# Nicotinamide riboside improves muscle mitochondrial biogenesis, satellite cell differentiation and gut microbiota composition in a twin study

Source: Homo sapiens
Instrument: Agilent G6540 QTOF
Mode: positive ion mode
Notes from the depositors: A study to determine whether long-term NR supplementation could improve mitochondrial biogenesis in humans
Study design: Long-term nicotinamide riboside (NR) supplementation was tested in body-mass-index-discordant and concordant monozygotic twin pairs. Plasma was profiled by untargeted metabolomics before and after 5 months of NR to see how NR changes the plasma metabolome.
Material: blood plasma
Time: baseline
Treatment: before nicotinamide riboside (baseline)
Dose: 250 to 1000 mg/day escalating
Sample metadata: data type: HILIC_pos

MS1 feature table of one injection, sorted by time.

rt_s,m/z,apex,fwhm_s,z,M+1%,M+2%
216,863.565,4.6e2,14,-,-,-
216,459.306,4.1e2,12,-,-,-
216,281.245,4.0e2,6,-,-,-
216,268.075,2.6e3,7,1,16,-
216,276.196,8.8e2,24,-,-,-
216,468.582,7.5e2,12,-,-,-
216,262.165,7.3e2,7,-,-,-
217,396.646,8.5e2,11,-,-,-
217,350.114,7.7e2,9,-,-,-
217,346.131,7.3e2,6,-,-,-
217,992.098,7.2e2,11,-,-,-
217,675.678,5.6e2,9,-,-,-
217,794.784,5.5e2,15,-,-,-
217,194.066,5.3e2,4,-,-,-
217,419.170,4.8e2,7,-,-,-
217,337.325,4.6e2,4,-,-,-
217,676.677,4.4e2,7,-,-,-
217,275.734,4.3e2,13,-,-,-
217,285.297,4.1e2,8,-,-,-
217,226.159,1.0e3,10,-,-,-
217,836.643,7.5e2,13,-,-,-
217,158.153,6.7e2,7,-,-,-
217,378.324,6.5e2,15,-,-,-
217,796.782,6.0e2,12,-,-,-
217,303.126,5.7e2,4,-,-,-
217,290.904,5.1e2,8,-,-,-
217,181.170,5.0e2,8,-,-,-
217,419.166,4.9e2,9,-,-,-
217,415.280,4.5e2,6,-,-,-
217,266.109,4.4e2,2,-,-,-
217,542.513,4.3e2,15,-,-,-
218,380.337,2.0e3,50,-,-,-
218,524.369,5.0e2,15,-,-,-
218,275.034,4.6e2,6,-,-,-
218,369.385,4.2e2,6,-,-,-
219,196.023,1.8e3,10,-,-,-
219,166.086,9.1e2,7,-,-,-
219,798.782,6.3e2,11,-,-,-
219,472.577,6.1e2,13,-,-,-
219,213.197,5.9e2,17,-,-,-
219,279.029,4.5e2,9,-,-,-
219,688.521,4.2e2,16,-,-,-
219,618.446,4.2e2,7,-,-,-
219,520.344,4.1e2,10,-,-,-
219,665.459,4.0e2,13,-,-,-
219,468.389,2.3e3,65,-,-,-
219,199.064,1.9e3,5,-,-,-
219,320.717,1.1e3,11,-,-,-
219,600.468,1.0e3,44,1,39,-
219,122.096,9.7e2,29,-,-,-
219,305.046,6.8e2,11,-,-,-
219,237.020,6.6e2,5,-,-,-
219,318.720,6.1e2,14,-,-,-
219,244.788,6.1e2,9,-,-,-
219,280.239,4.6e2,13,-,-,-
219,372.272,4.5e2,4,-,-,-
219,546.508,4.3e2,15,-,-,-
219,224.132,4.2e2,9,-,-,-
220,266.104,6.1e2,2,-,-,-
220,391.343,6.0e2,11,-,-,-
220,338.143,5.5e2,7,-,-,-
220,679.509,5.4e2,10,-,-,-
220,358.090,5.2e2,6,-,-,-
220,290.107,4.8e2,5,-,-,-
220,446.134,4.3e2,8,-,-,-
220,213.140,4.1e2,7,-,-,-
220,435.322,4.0e2,9,-,-,-
221,122.081,1.0e3,19,-,-,-
221,402.097,6.6e2,14,-,-,-
221,282.280,4.9e2,13,-,-,-
221,520.337,4.2e2,4,-,-,-
221,331.061,4.0e2,10,-,-,-
221,131.118,2.8e3,6,1,16,-
221,628.498,7.2e2,52,-,-,-
221,203.064,6.2e2,9,-,-,-
221,365.345,5.3e2,10,-,-,-
221,821.706,4.9e2,4,-,-,-
221,103.050,4.4e2,7,-,-,-
221,385.351,4.3e2,12,-,-,-
222,375.099,9.9e2,9,-,-,-
222,394.648,7.4e2,15,-,-,-
222,246.785,7.4e2,10,-,-,-
222,541.449,7.3e2,18,-,-,-
222,109.076,6.8e2,5,-,-,-
222,497.424,6.7e2,24,-,-,-
222,528.536,5.2e2,7,-,-,-
222,162.060,4.8e2,4,-,-,-
222,288.230,6.6e2,4,-,-,-
222,428.384,6.5e2,20,-,-,-
222,381.342,5.0e2,9,-,-,-
222,347.316,4.7e2,9,-,-,-
223,114.091,6.7e2,6,-,-,-
223,145.103,4.7e2,7,-,-,-
223,415.284,4.0e2,5,-,-,-
224,707.491,8.8e2,26,-,-,-
224,237.230,5.4e2,7,-,-,-
224,181.168,4.6e2,6,-,-,-
224,538.537,4.0e2,7,-,-,-
224,181.133,5.3e2,18,-,-,-
224,153.139,4.7e2,8,-,-,-
224,585.478,4.6e2,19,-,-,-
224,208.169,4.1e2,11,-,-,-
224,189.053,4.0e2,4,-,-,-
225,336.315,1.1e3,20,-,-,-
225,244.191,1.1e3,31,-,-,-
225,114.065,8.7e2,20,-,-,-
225,155.117,4.8e2,17,-,-,-
225,164.074,1.6e3,7,-,-,-
225,212.144,1.0e3,16,-,-,-
225,333.298,8.9e2,8,-,-,-
225,322.713,7.9e2,15,-,-,-
225,469.391,7.3e2,32,-,-,-
225,199.129,6.5e2,9,-,-,-
225,157.133,5.0e2,6,-,-,-
226,243.287,7.9e2,5,-,-,-
226,147.048,7.3e2,6,-,-,-
226,227.154,7.0e2,6,-,-,-
226,202.918,6.7e2,6,-,-,-
226,115.087,4.5e2,12,-,-,-
227,363.310,6.5e2,16,-,-,-
227,351.330,5.7e2,29,-,-,-
227,347.313,4.8e2,15,-,-,-
227,466.294,4.2e2,5,-,-,-
227,527.434,1.4e3,35,-,-,-
227,244.064,1.2e3,7,-,-,-
227,644.489,5.8e2,5,-,-,-
227,316.322,5.3e2,7,-,-,-
227,710.206,4.3e2,7,-,-,-
228,122.054,6.9e2,19,-,-,-
228,257.221,4.9e2,4,-,-,-
228,422.304,4.2e2,15,-,-,-
228,528.427,4.0e2,8,-,-,-
228,364.341,1.6e3,46,-,-,-
228,537.535,1.2e3,27,-,-,-
228,239.149,9.1e2,13,-,-,-
228,114.055,8.0e2,12,-,-,-
228,260.759,6.3e2,7,-,-,-
228,381.338,5.0e2,6,-,-,-
228,185.164,4.6e2,4,-,-,-
228,210.161,4.4e2,18,-,-,-
229,308.295,1.4e3,28,-,-,-
229,322.285,7.4e2,26,-,-,-
229,375.100,6.6e2,7,-,-,-
229,702.534,5.8e2,33,-,-,-
229,242.223,5.4e2,10,-,-,-
229,243.134,5.1e2,29,-,-,-
230,425.366,8.8e2,38,-,-,-
230,172.097,6.4e2,6,-,-,-
230,289.292,5.9e2,14,-,-,-
230,672.525,4.6e2,62,-,-,-
230,350.326,1.9e3,48,-,-,-
230,227.174,1.2e3,15,-,-,-
230,584.473,1.1e3,39,-,-,-
230,203.065,6.7e2,16,-,-,-
230,272.233,5.0e2,12,-,-,-
231,464.191,1.0e3,6,-,-,-
231,130.050,9.4e2,2,-,-,-
231,213.195,4.1e2,4,-,-,-
232,570.457,2.4e3,50,-,-,-
232,540.447,1.7e3,43,-,-,-
232,384.347,1.0e3,26,-,-,-
232,311.313,1.0e3,33,-,-,-
232,708.495,6.0e2,20,-,-,-
232,251.155,5.7e2,7,-,-,-
232,663.453,1.7e3,31,-,-,-
232,316.321,6.1e2,29,-,-,-
232,615.486,6.0e2,34,-,-,-
232,378.330,5.7e2,7,-,-,-
232,139.050,4.9e2,12,-,-,-
233,408.368,2.1e3,49,-,-,-
233,428.337,9.0e2,13,-,-,-
233,283.033,8.3e2,3,-,-,-
233,124.087,2.3e3,62,-,-,-
233,512.415,1.9e3,60,-,-,-
233,644.493,7.0e2,27,-,-,-
233,391.341,5.7e2,21,-,-,-
233,281.088,5.1e2,7,-,-,-
233,193.143,4.8e2,3,-,-,-
233,312.160,4.3e2,4,-,-,-
234,234.220,6.3e2,13,-,-,-
235,658.510,1.0e3,42,-,-,-
235,262.166,5.8e2,4,-,-,-
235,181.167,4.4e2,9,-,-,-
235,664.457,9.6e2,30,-,-,-
235,257.223,6.9e2,12,-,-,-
235,169.132,5.6e2,6,-,-,-
235,156.113,5.5e2,6,-,-,-
235,446.041,4.3e2,7,-,-,-
236,284.295,2.4e3,31,-,-,-
236,496.421,2.2e3,57,1,22,-
236,439.382,1.4e3,46,1,35,-
236,312.326,1.3e3,9,1,27,-
236,319.283,6.3e2,15,-,-,-
236,200.129,6.2e2,8,-,-,-
236,424.363,2.4e3,51,-,-,-
236,228.196,2.0e3,31,-,-,-
236,276.196,6.6e2,9,-,-,-
236,142.097,5.4e2,6,-,-,-
237,452.394,2.1e3,68,-,-,-
237,288.290,2.0e3,48,-,-,-
